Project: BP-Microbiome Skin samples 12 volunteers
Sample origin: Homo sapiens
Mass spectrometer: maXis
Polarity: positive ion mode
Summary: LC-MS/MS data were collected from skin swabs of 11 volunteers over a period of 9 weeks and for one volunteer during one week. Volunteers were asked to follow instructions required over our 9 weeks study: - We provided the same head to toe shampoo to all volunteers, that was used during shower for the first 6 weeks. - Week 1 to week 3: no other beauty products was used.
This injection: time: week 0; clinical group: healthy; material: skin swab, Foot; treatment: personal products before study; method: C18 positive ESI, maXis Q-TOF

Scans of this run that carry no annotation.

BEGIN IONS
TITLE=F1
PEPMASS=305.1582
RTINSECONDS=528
305.1547 100
296.7002 28
285.2797 20
281.8986 20
278.2292 23
263.8791 22
249.1364 20
230.1347 21
226.9821 22
158.9636 24
115.0711 18
113.0605 30
END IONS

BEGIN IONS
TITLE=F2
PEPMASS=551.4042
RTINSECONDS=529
549.4194 60
549.3860 50
548.4638 73
540.9940 47
535.4874 47
535.4506 50
527.9816 49
511.7753 46
464.0375 46
441.3016 46
388.7965 66
378.9119 48
272.1911 83
254.0985 51
243.1732 100
228.9128 78
214.1556 47
195.0803 45
176.1418 55
175.1302 45
174.1870 47
173.1539 76
END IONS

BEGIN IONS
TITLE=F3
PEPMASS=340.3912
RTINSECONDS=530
338.3395 93
321.1857 61
301.1375 53
297.1731 45
284.3103 38
256.2655 51
213.8677 55
213.1386 59
164.0033 59
154.1632 47
135.0011 100
130.0854 69
111.0782 15
END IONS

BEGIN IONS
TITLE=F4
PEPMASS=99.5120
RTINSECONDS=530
98.0091 82
97.1039 32
97.0092 100
90.1176 22
88.0015 71
83.0638 62
74.9352 61
END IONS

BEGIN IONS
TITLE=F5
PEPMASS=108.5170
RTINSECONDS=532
106.0146 100
98.9481 62
93.0567 75
89.9402 63
88.0014 51
END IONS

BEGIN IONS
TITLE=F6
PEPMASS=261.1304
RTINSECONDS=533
261.1306 100
247.0354 21
233.8923 7
227.1617 20
192.9867 12
185.0909 11
153.8794 26
147.9164 13
93.9833 26
END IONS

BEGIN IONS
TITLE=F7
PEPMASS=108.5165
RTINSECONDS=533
108.5146 100
99.5143 36
89.0113 37
77.1174 23
END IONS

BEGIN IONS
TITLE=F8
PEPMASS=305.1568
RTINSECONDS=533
305.1574 100
298.2155 31
294.1745 33
271.1456 29
251.2052 37
249.1269 24
247.1666 20
222.8173 31
217.0070 25
209.1321 19
174.8013 21
158.9661 20
155.0876 24
151.0932 24
140.0032 24
139.9874 51
135.0703 17
118.9697 24
113.0584 19
96.0450 21
87.0418 25
80.9485 21
END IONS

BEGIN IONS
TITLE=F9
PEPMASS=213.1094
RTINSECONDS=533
213.1079 100
195.0968 29
177.0848 11
174.1134 34
171.1047 47
145.0486 54
130.0814 36
113.0246 58
82.9405 49
END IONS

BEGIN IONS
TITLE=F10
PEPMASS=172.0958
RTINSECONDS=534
172.0990 100
154.9342 48
135.9219 32
87.0418 28
END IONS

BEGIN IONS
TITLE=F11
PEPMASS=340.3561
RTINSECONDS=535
340.3541 100
338.3398 58
338.2980 37
323.2837 17
310.9018 23
301.1476 32
254.0996 39
251.0729 28
202.8639 27
201.0418 36
200.9572 17
200.8163 48
184.8909 99
147.9938 45
134.0189 36
109.0261 28
END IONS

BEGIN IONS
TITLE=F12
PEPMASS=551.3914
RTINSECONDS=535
551.3924 100
548.3505 15
537.4115 12
535.4697 13
528.5038 13
527.9967 18
527.1246 12
508.7573 13
476.8773 11
365.2953 12
346.8154 11
337.2531 11
329.1035 11
313.2722 12
295.1458 12
281.2180 12
268.1067 13
240.0923 12
239.1517 12
229.9115 12
175.1274 11
112.1155 13
END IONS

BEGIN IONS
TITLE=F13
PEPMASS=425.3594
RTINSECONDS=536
425.3587 100
407.0203 10
400.2628 11
387.2185 13
381.3148 11
379.2331 12
377.2227 12
355.0214 10
339.1617 11
338.0972 10
306.1707 11
282.1257 11
279.1452 14
273.1200 13
256.8227 10
211.0744 10
207.1362 10
201.1152 12
184.8912 12
161.1265 9
132.9854 15
86.0948 13
END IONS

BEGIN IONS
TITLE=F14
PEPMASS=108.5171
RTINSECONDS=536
99.5105 75
97.0060 41
91.5061 100
END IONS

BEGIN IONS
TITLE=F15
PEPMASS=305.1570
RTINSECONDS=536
289.1778 73
287.2878 100
266.1218 70
238.9449 30
238.9173 53
218.9178 73
207.1162 64
203.1841 88
196.1145 63
134.9849 52
90.9745 78
END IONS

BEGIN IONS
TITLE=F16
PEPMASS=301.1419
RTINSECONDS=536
299.1836 71
285.1321 84
285.0918 69
283.1718 24
279.9030 63
263.2370 69
262.8469 32
260.1402 77
260.0023 45
258.2807 60
248.0614 71
240.2342 56
239.1539 58
177.1088 100
176.1181 77
156.0895 74
107.0673 98
85.0998 68
END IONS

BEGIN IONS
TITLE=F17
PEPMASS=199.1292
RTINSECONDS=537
199.1317 100
187.9580 10
183.0817 24
182.9768 13
177.9537 18
155.9703 21
143.9780 19
126.0652 21
117.9593 20
109.9184 15
107.0837 20
97.9441 20
81.0022 15
80.9575 23
END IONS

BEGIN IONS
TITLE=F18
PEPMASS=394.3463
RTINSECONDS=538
394.3445 100
377.3231 12
367.1962 14
349.1885 7
336.4178 7
329.1254 8
322.2516 11
308.2402 7
281.2227 9
270.0993 8
264.2603 12
254.0966 9
252.9065 10
226.9462 7
211.0946 7
177.1246 7
173.0136 7
158.9913 9
149.0235 10
145.0151 9
139.9845 8
138.9070 8
END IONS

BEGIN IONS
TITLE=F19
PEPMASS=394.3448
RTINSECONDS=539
394.3451 100
379.3372 12
367.1946 15
350.1885 16
349.1973 14
331.0862 13
324.2647 11
323.2556 10
273.2643 15
270.1513 15
267.1180 18
258.8877 12
257.9737 12
254.0963 12
247.2228 12
226.9460 14
181.1633 21
167.0645 12
167.0388 11
154.9638 12
90.9800 15
80.9503 15
END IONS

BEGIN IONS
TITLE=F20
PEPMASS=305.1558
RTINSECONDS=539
305.1559 100
303.2658 32
303.2000 29
303.1434 45
285.2694 19
283.7940 46
265.2110 36
262.2152 31
260.8425 44
252.9157 21
237.1473 39
222.1145 39
195.1328 30
184.8935 28
173.1520 47
172.0994 36
143.0919 28
120.9815 22
113.0583 41
82.9478 33
END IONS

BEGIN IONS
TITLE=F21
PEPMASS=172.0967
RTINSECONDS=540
172.0938 100
156.0645 18
153.1282 27
134.0372 29
87.0436 27
END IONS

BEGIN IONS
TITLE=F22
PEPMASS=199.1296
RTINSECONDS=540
199.1296 100
171.0709 15
159.9551 16
155.9731 15
154.1335 24
135.1211 20
130.0830 20
115.9663 26
END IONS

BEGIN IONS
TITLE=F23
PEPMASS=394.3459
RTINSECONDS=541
394.3447 100
379.3106 9
377.8636 7
367.2146 12
322.2444 7
290.2637 8
278.7864 9
254.1036 10
252.1892 7
243.1328 7
233.0994 7
226.9491 10
209.0487 7
204.1089 8
189.0113 12
173.1468 9
171.0018 9
165.1175 8
164.0795 7
159.0016 9
148.0833 10
107.0754 9
END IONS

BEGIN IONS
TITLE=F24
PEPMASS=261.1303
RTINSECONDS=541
261.1310 100
245.1581 8
242.0956 14
220.1312 4
219.0677 1
202.1200 10
185.1261 11
174.0086 13
119.1063 8
116.9725 10
111.0823 12
106.0740 14
101.0572 11
90.9763 10
END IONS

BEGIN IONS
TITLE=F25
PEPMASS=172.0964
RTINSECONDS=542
172.0989 100
157.9702 42
153.9633 40
153.9411 30
148.9797 37
140.9764 50
139.9939 43
138.9023 5
113.0056 15
112.9189 19
98.9639 41
87.0418 52
END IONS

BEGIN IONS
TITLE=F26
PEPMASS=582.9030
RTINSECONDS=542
582.9021 100
581.3900 16
580.5013 22
580.4293 16
579.9301 28
579.4900 15
535.4042 23
447.2933 17
410.8753 16
395.3461 14
384.7734 15
370.4502 16
346.9561 17
293.2042 15
261.0964 14
255.2480 14
243.9053 17
215.1457 14
214.1526 20
125.0939 14
115.1095 14
81.0373 15
END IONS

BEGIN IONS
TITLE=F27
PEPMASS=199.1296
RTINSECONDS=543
199.1312 100
155.9751 30
152.9609 28
142.0026 8
132.9852 32
115.0881 45
108.0403 35
END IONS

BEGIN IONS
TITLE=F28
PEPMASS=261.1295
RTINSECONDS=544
261.1308 100
233.8954 3
204.0748 6
202.1228 7
200.9347 1
197.0677 9
193.0033 7
184.0701 7
172.0970 8
169.0870 10
164.0898 7
160.8389 1
157.8728 3
149.0963 11
125.0761 6
119.0630 6
102.0649 6
90.9763 8
82.9424 5
END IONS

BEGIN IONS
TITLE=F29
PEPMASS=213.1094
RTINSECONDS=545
213.1095 100
198.1015 40
195.1163 57
172.1048 30
154.0719 46
153.1061 30
145.9646 55
145.9310 52
130.0830 31
129.0490 40
END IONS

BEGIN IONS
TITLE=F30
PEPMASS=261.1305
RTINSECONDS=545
261.1301 100
259.2431 4
258.8976 4
233.1178 7
226.0607 5
204.0549 8
197.1096 8
188.0698 10
186.1079 9
180.9281 8
178.0996 10
149.1060 9
119.0847 7
114.9496 3
101.0033 9
END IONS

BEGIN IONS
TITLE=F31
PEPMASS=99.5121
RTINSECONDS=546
97.0079 100
86.9380 72
END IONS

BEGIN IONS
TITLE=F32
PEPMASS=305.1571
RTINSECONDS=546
305.1572 100
303.2350 20
303.1277 20
274.2019 7
274.1360 16
263.0789 19
261.1447 5
259.1279 14
247.1543 18
217.0775 12
216.8959 20
207.0532 35
199.0933 24
167.0415 20
138.9140 30
113.0584 25
80.9468 18
END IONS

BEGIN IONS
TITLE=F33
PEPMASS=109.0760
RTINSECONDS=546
109.0769 100
91.9669 25
END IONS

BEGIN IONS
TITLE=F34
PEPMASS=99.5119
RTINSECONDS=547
98.0113 56
97.0099 48
89.0020 100
84.9880 16
80.9378 46
74.9455 44
END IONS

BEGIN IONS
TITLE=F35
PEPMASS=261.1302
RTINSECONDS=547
261.1309 100
245.1488 7
244.1134 11
243.1578 7
219.1325 14
219.1060 6
218.1478 6
217.1374 5
196.9672 9
191.8837 7
190.1008 4
187.1222 3
179.1091 8
175.1012 11
168.0889 13
139.0875 8
107.9536 9
90.9782 11
END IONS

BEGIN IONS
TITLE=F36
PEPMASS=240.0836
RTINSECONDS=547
240.0840 83
216.0010 31
200.1212 29
195.1830 28
193.0117 27
173.1103 28
172.0939 100
169.1291 6
158.0770 36
144.0973 26
90.9758 34
87.0492 32
80.9478 41
END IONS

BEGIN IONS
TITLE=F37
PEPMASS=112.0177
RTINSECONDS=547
110.0122 55
109.0137 13
108.1168 84
106.0290 39
101.0095 77
98.0090 100
93.0433 97
92.0012 21
88.0033 75
END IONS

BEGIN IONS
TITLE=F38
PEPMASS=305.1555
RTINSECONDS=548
305.1549 100
303.1444 25
302.9961 14
280.9016 20
276.1012 15
246.1115 22
245.0741 24
238.9172 29
218.0363 7
212.1066 21
210.8087 10
193.1304 31
184.8874 34
167.1315 28
167.1109 22
128.9496 21
107.9701 35
105.0711 21
95.0812 21
90.9763 16
80.9450 21
END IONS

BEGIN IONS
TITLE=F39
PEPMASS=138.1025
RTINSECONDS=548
138.1041 100
121.0779 40
110.0748 38
98.0976 48
80.9441 33
END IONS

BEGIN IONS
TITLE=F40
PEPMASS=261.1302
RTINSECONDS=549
261.1297 100
259.2720 9
233.9016 10
221.8631 10
217.0951 11
214.1382 11
207.1391 9
200.8616 13
199.0737 5
195.1941 10
186.1175 8
178.1102 10
177.0083 8
173.0241 8
107.9681 13
101.0613 6
END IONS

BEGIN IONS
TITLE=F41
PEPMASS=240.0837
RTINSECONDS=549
240.0813 100
223.1263 8
220.1195 49
215.9923 24
215.7615 6
187.1033 29
179.0240 25
173.1025 16
172.9849 12
172.1205 42
172.0962 52
171.9980 19
171.9745 12
159.0816 26
159.0640 35
158.9763 28
158.0869 54
142.1544 25
91.9345 35
90.9726 28
87.0418 36
END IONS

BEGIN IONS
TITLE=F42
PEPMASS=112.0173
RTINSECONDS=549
112.0209 78
110.0144 96
109.9602 42
109.0178 73
106.0147 64
101.0093 69
100.9554 73
100.0108 82
96.0802 58
88.0015 100
83.0583 82
END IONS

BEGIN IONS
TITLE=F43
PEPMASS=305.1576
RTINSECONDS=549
305.1555 100
303.2004 28
281.9021 25
266.9819 32
262.7051 14
240.9959 23
213.1038 31
207.1248 21
185.8898 33
180.1856 22
175.0276 26
158.9612 28
127.0739 32
115.9643 3
113.0627 23
95.0599 27
90.9745 22
84.1106 3
END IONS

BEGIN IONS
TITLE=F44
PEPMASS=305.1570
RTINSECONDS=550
305.1558 100
285.2833 17
270.9169 19
268.8333 6
268.1884 6
258.8913 24
258.8242 25
245.8872 13
245.1023 24
219.0679 24
212.2342 20
205.1412 30
189.1619 30
186.0199 30
185.1344 23
171.1153 8
169.0336 17
141.9791 20
129.0558 20
95.0832 23
90.9726 25
END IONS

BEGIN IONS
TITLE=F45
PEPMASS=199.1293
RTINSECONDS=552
199.1300 100
187.9607 41
182.9553 35
179.9801 52
153.0963 39
150.9785 37
141.0968 46
138.1139 40
132.9899 36
117.9766 56
107.0529 65
80.9432 36
END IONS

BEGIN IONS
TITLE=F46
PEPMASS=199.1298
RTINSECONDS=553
199.1296 100
182.9606 40
181.0645 21
170.0663 40
156.9774 29
156.0547 23
153.0545 28
101.0692 30
90.9782 34
END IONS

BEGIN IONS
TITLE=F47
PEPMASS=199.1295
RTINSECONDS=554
199.1323 100
194.0155 19
177.9882 26
153.9584 18
120.0825 32
END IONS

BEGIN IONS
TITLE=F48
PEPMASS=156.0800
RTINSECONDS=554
156.0809 100
116.0221 5
END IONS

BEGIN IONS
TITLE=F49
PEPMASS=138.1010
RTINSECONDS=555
138.1029 100
117.9831 28
110.0686 19
86.8694 30
80.9504 40
END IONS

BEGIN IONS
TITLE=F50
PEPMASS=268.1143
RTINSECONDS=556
268.1122 100
264.8778 4
251.1108 14
249.1835 8
245.0990 8
229.0768 10
227.1139 11
211.1234 7
210.8808 12
208.0985 14
200.1268 10
194.0777 10
186.1096 63
174.0977 12
173.0968 12
172.0945 20
101.0598 21
87.0455 10
82.9478 10
79.9927 16
75.0919 11
74.9369 11
END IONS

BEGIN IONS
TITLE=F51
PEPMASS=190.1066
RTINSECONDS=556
190.1042 100
188.0997 34
174.1135 40
172.0839 44
171.1022 45
171.0788 38
150.0858 44
149.0768 55
131.9397 29
131.0894 64
130.0844 59
123.9714 66
108.0672 54
88.0779 48
87.0426 53
END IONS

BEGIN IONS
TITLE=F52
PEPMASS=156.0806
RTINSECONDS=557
156.0827 100
137.1041 20
122.9641 47
113.1049 54
END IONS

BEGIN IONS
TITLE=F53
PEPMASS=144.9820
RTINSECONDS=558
144.9814 67
131.9600 20
124.0733 2
123.9657 9
122.9730 6
121.9657 100
121.8338 5
120.8484 2
110.0832 6
104.0021 2
103.9539 26
86.0617 6
85.0760 5
80.0070 1
77.0284 3
END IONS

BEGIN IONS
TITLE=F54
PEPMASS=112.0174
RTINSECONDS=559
100.0168 88
97.0080 92
94.0663 97
91.0105 100
83.0638 79
END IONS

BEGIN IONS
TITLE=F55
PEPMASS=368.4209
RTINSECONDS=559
368.4246 100
349.1853 9
332.8615 8
322.1662 10
312.2530 9
279.7767 11
273.2548 10
255.1117 10
232.9965 7
208.8909 6
206.0876 6
194.9693 9
187.1142 8
184.8913 10
178.9868 8
175.1434 9
175.0960 12
172.0971 9
162.9967 8
135.0589 8
109.0366 14
90.9726 8
END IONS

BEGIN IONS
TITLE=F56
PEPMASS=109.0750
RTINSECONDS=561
109.0757 100
91.0769 8
76.9273 16
END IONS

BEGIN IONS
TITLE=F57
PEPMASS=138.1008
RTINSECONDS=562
138.1031 100
120.0498 36
118.9698 29
96.0840 44
END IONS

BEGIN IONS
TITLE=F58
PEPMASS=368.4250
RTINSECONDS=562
368.4247 100
366.8359 12
366.4134 8
351.2648 9
304.1634 10
303.1588 14
301.0466 13
298.9783 8
296.8373 8
285.2630 9
284.9374 13
267.0565 14
243.1733 12
216.9164 12
190.8965 14
183.1812 13
175.0355 10
172.1048 9
171.0243 10
101.0592 17
89.0808 16
80.9494 15
END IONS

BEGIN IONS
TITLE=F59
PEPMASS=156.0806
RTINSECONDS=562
156.0787 100
139.0687 21
138.9797 17
137.9597 9
133.9683 20
112.0967 12
89.0357 15
END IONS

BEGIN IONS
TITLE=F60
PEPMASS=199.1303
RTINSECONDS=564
199.1304 100
170.0947 5
160.0557 17
149.9786 25
146.1375 13
140.1185 12
133.9797 25
123.0765 23
END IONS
